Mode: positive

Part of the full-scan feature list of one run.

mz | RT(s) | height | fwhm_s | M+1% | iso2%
270.279 | 556 | 3.9e3 | 8 | - | -
236.070 | 556 | 3.2e3 | 6 | - | -
166.106 | 557 | 5.2e3 | 5 | - | -
166.103 | 560 | 5.1e3 | 4 | - | -
236.073 | 563 | 3.3e3 | 5 | - | -
236.070 | 568 | 3.4e3 | 2 | - | -
429.370 | 568 | 3.2e3 | 4 | - | -
209.202 | 570 | 1.7e4 | 2 | - | -
332.333 | 570 | 1.1e4 | 2 | - | -
312.327 | 570 | 8.3e3 | 2 | - | -
310.312 | 570 | 6.8e3 | 1 | - | -
316.930 | 570 | 4.5e3 | 2 | - | -
167.993 | 570 | 4.4e3 | 1 | - | -
133.064 | 570 | 3.4e3 | 4 | - | -
132.054 | 570 | 3.2e3 | 2 | - | -
234.040 | 571 | 2.3e4 | 151 | - | -
220.026 | 572 | 6.3e3 | 3 | - | -
220.023 | 573 | 5.7e3 | 27 | 15 | -
540.534 | 574 | 4.0e3 | 8 | - | -
494.322 | 574 | 3.5e3 | 3 | - | -
807.567 | 574 | 3.6e3 | 15 | - | -
220.026 | 577 | 5.7e3 | 3 | - | -
235.043 | 577 | 3.1e3 | 146 | - | -
220.023 | 578 | 5.6e3 | 8 | - | -
809.579 | 579 | 4.3e3 | 3 | - | -
229.140 | 580 | 8.8e3 | 48 | - | -
236.073 | 583 | 4.7e3 | 14 | - | -
809.586 | 583 | 4.0e3 | 25 | - | -
538.340 | 584 | 3.2e3 | 33 | - | -
220.026 | 586 | 5.3e3 | 2 | - | -
220.026 | 595 | 5.5e3 | 6 | - | -
220.023 | 595 | 5.5e3 | 12 | - | -
236.073 | 596 | 4.6e3 | 2 | - | -
216.919 | 600 | 2.3e4 | 3 | - | -
209.202 | 600 | 1.6e4 | 1 | - | -
338.344 | 600 | 9.7e3 | 2 | - | -
332.333 | 600 | 9.6e3 | 2 | - | -
393.212 | 600 | 7.5e3 | 3 | - | -
280.095 | 600 | 7.4e3 | 3 | - | -
141.000 | 600 | 6.8e3 | 2 | - | -
310.311 | 600 | 6.0e3 | 2 | - | -
167.993 | 600 | 5.6e3 | 1 | - | -
316.933 | 600 | 3.6e3 | 2 | - | -
133.064 | 600 | 3.6e3 | 4 | - | -
346.252 | 600 | 3.2e3 | 1 | - | -
236.073 | 601 | 5.1e3 | 2 | - | -
220.023 | 601 | 6.2e3 | 12 | - | -
759.565 | 601 | 3.0e3 | 4 | - | -
136.021 | 605 | 5.0e3 | 170 | - | -
220.026 | 606 | 5.8e3 | 5 | - | -
236.070 | 606 | 5.4e3 | 6 | - | -
641.511 | 606 | 1.4e4 | 7 | 37 | 11
230.141 | 607 | 3.1e3 | 13 | - | -
339.289 | 607 | 4.6e3 | 10 | 23 | -
236.073 | 608 | 5.1e3 | 11 | 16 | -
538.340 | 608 | 3.3e3 | 32 | - | -
337.273 | 611 | 3.2e3 | 13 | - | -
558.485 | 611 | 3.2e3 | 4 | 42 | -
220.026 | 611 | 5.7e3 | 4 | - | -
236.070 | 611 | 5.4e3 | 8 | - | -
247.167 | 611 | 3.0e3 | 16 | 23 | -
615.496 | 612 | 8.3e3 | 8 | 38 | 10
313.273 | 613 | 3.6e3 | 9 | - | -
110.071 | 615 | 7.2e3 | 149 | - | -
139.987 | 620 | 2.2e4 | 2 | - | -
141.957 | 620 | 9.0e3 | 2 | - | -
184.985 | 620 | 6.7e3 | 2 | - | -
182.985 | 620 | 5.0e3 | 3 | - | -
128.951 | 620 | 4.0e3 | 2 | - | -
140.997 | 620 | 3.5e3 | 3 | - | -
186.981 | 620 | 3.1e3 | 2 | - | -
90.506 | 620 | 2.9e3 | 2 | - | -
236.070 | 623 | 5.4e3 | 4 | - | -
229.142 | 623 | 8.7e3 | 3 | - | -
230.141 | 624 | 2.9e3 | 4 | - | -
236.073 | 624 | 5.7e3 | 4 | 14 | -
220.023 | 629 | 5.7e3 | 17 | - | -
137.107 | 629 | 4.4e3 | 141 | - | -
152.118 | 630 | 3.9e3 | 11 | - | -
176.117 | 630 | 2.9e3 | 13 | - | -
216.918 | 630 | 2.3e4 | 3 | - | -
338.342 | 630 | 1.0e4 | 1 | - | -
141.000 | 630 | 9.8e3 | 1 | - | -
310.311 | 630 | 7.8e3 | 1 | - | -
312.326 | 630 | 7.0e3 | 2 | - | -
393.214 | 630 | 6.7e3 | 2 | - | -
167.995 | 630 | 4.8e3 | 3 | - | -
316.932 | 630 | 3.6e3 | 3 | - | -
123.091 | 631 | 1.4e4 | 143 | - | -
138.103 | 631 | 1.3e4 | 7 | - | -
236.070 | 631 | 6.3e3 | 5 | - | -
149.081 | 631 | 5.5e3 | 116 | - | -
164.117 | 631 | 4.5e3 | 13 | - | -
111.091 | 631 | 2.0e4 | 4 | 9 | -
150.102 | 631 | 8.7e3 | 9 | - | -
109.076 | 631 | 6.8e3 | 142 | - | -
162.102 | 631 | 4.5e3 | 71 | - | -
274.273 | 631 | 3.5e3 | 6 | - | -
166.107 | 631 | 1.4e4 | 7 | - | -
100.112 | 631 | 5.9e3 | 7 | - | -
97.075 | 632 | 9.4e3 | 4 | - | -
185.114 | 634 | 7.4e3 | 78 | - | -
437.193 | 635 | 4.8e3 | 3 | 28 | -
158.963 | 635 | 2.1e4 | 3 | - | -
145.263 | 635 | 1.9e4 | 1 | - | -
361.235 | 635 | 1.8e4 | 3 | - | -
121.966 | 635 | 1.3e4 | 2 | - | -
229.139 | 635 | 1.1e4 | 23 | - | -
359.241 | 635 | 1.1e4 | 3 | - | -
301.075 | 635 | 6.6e3 | 3 | 14 | -
123.963 | 635 | 6.4e3 | 2 | - | -
614.548 | 635 | 6.0e3 | 3 | 43 | -
588.533 | 635 | 6.0e3 | 2 | - | -
326.876 | 635 | 5.5e3 | 3 | - | -
881.753 | 635 | 4.1e3 | 3 | 53 | -
447.903 | 635 | 3.9e3 | 2 | - | -
441.296 | 635 | 3.9e3 | 2 | - | -
62.929 | 635 | 3.4e3 | 2 | - | -
191.128 | 635 | 3.1e3 | 8 | - | -
165.112 | 635 | 2.0e4 | 2 | - | -
669.418 | 635 | 2.0e4 | 2 | 29 | 7
217.104 | 635 | 1.5e4 | 73 | - | -
576.410 | 635 | 1.3e4 | 16 | - | -
148.087 | 635 | 9.5e3 | 4 | - | -
713.442 | 635 | 8.8e3 | 2 | 34 | -
189.113 | 635 | 6.5e3 | 7 | - | -
254.141 | 635 | 5.5e3 | 3 | - | -
218.151 | 635 | 5.5e3 | 4 | - | -
190.107 | 635 | 3.7e3 | 17 | - | -
204.123 | 635 | 3.6e3 | 7 | - | -
177.113 | 635 | 3.1e3 | 15 | - | -
524.274 | 636 | 1.8e4 | 1 | - | -
620.436 | 636 | 1.2e4 | 15 | - | -
163.098 | 636 | 8.3e3 | 8 | - | -
664.465 | 636 | 7.9e3 | 2 | - | -
213.111 | 636 | 3.9e3 | 3 | - | -
723.494 | 636 | 2.4e4 | 2 | - | -
790.563 | 636 | 2.4e4 | 2 | - | -
309.088 | 636 | 1.8e4 | 2 | - | -
872.534 | 636 | 1.7e4 | 1 | - | -
858.595 | 636 | 1.6e4 | 2 | 34 | -
749.511 | 636 | 1.5e4 | 1 | - | -
437.236 | 636 | 1.4e4 | 1 | - | -
393.213 | 636 | 1.4e4 | 3 | - | -
291.888 | 636 | 1.4e4 | 2 | - | -
896.541 | 636 | 1.3e4 | 2 | - | -
721.476 | 636 | 1.3e4 | 3 | - | -
709.582 | 636 | 1.2e4 | 2 | - | -
810.888 | 636 | 1.1e4 | 1 | - | -
747.492 | 636 | 9.3e3 | 2 | - | -
306.895 | 636 | 6.9e3 | 5 | - | -
854.564 | 636 | 4.7e3 | 2 | - | -
492.812 | 636 | 1.8e4 | 2 | - | -
453.785 | 636 | 1.6e4 | 2 | - | -
779.050 | 636 | 1.4e4 | 1 | 132 | -
257.939 | 636 | 1.2e4 | 3 | - | -
845.540 | 636 | 1.2e4 | 1 | - | -
784.868 | 636 | 1.0e4 | 1 | - | -
268.060 | 636 | 9.8e3 | 1 | - | -
894.542 | 636 | 9.6e3 | 2 | - | -
804.060 | 636 | 7.3e3 | 1 | - | -
800.525 | 636 | 7.1e3 | 2 | 56 | -
856.569 | 636 | 6.1e3 | 2 | - | -
868.533 | 636 | 5.6e3 | 2 | - | -
603.534 | 636 | 2.4e4 | 2 | 39 | 18
321.210 | 636 | 2.3e4 | 2 | - | -
689.558 | 636 | 2.3e4 | 2 | - | -
362.257 | 636 | 2.1e4 | 1 | - | -
700.526 | 636 | 2.1e4 | 2 | - | -
764.058 | 636 | 2.0e4 | 1 | - | -
410.761 | 636 | 2.0e4 | 2 | 54 | -
395.756 | 636 | 2.0e4 | 2 | 38 | -
426.318 | 636 | 1.9e4 | 2 | 43 | -
763.608 | 636 | 1.9e4 | 2 | - | -
773.622 | 636 | 1.9e4 | 2 | - | -
838.625 | 636 | 1.9e4 | 2 | 31 | -
702.543 | 636 | 1.9e4 | 2 | - | -
716.520 | 636 | 1.8e4 | 2 | - | -
627.533 | 636 | 1.7e4 | 2 | 43 | -
361.273 | 636 | 1.7e4 | 2 | - | -
797.628 | 636 | 1.7e4 | 2 | - | -
771.615 | 636 | 1.7e4 | 2 | - | -
463.742 | 636 | 1.7e4 | 2 | 57 | -
721.587 | 636 | 1.7e4 | 2 | - | -
425.785 | 636 | 1.7e4 | 2 | - | -
390.766 | 636 | 1.6e4 | 2 | - | -
404.787 | 636 | 1.6e4 | 2 | 54 | -
198.939 | 636 | 1.5e4 | 2 | - | -
793.062 | 636 | 1.4e4 | 2 | 96 | -
385.753 | 636 | 1.4e4 | 2 | 42 | -
792.055 | 636 | 1.4e4 | 1 | - | -
750.042 | 636 | 1.4e4 | 2 | - | -
343.788 | 636 | 1.3e4 | 2 | - | -
477.758 | 636 | 1.3e4 | 2 | - | -
717.590 | 636 | 1.3e4 | 2 | - | -
740.530 | 636 | 1.3e4 | 2 | - | -
422.227 | 636 | 1.2e4 | 2 | - | -
383.787 | 636 | 1.2e4 | 3 | - | -
405.788 | 636 | 1.1e4 | 2 | - | -
384.288 | 636 | 1.1e4 | 2 | - | -
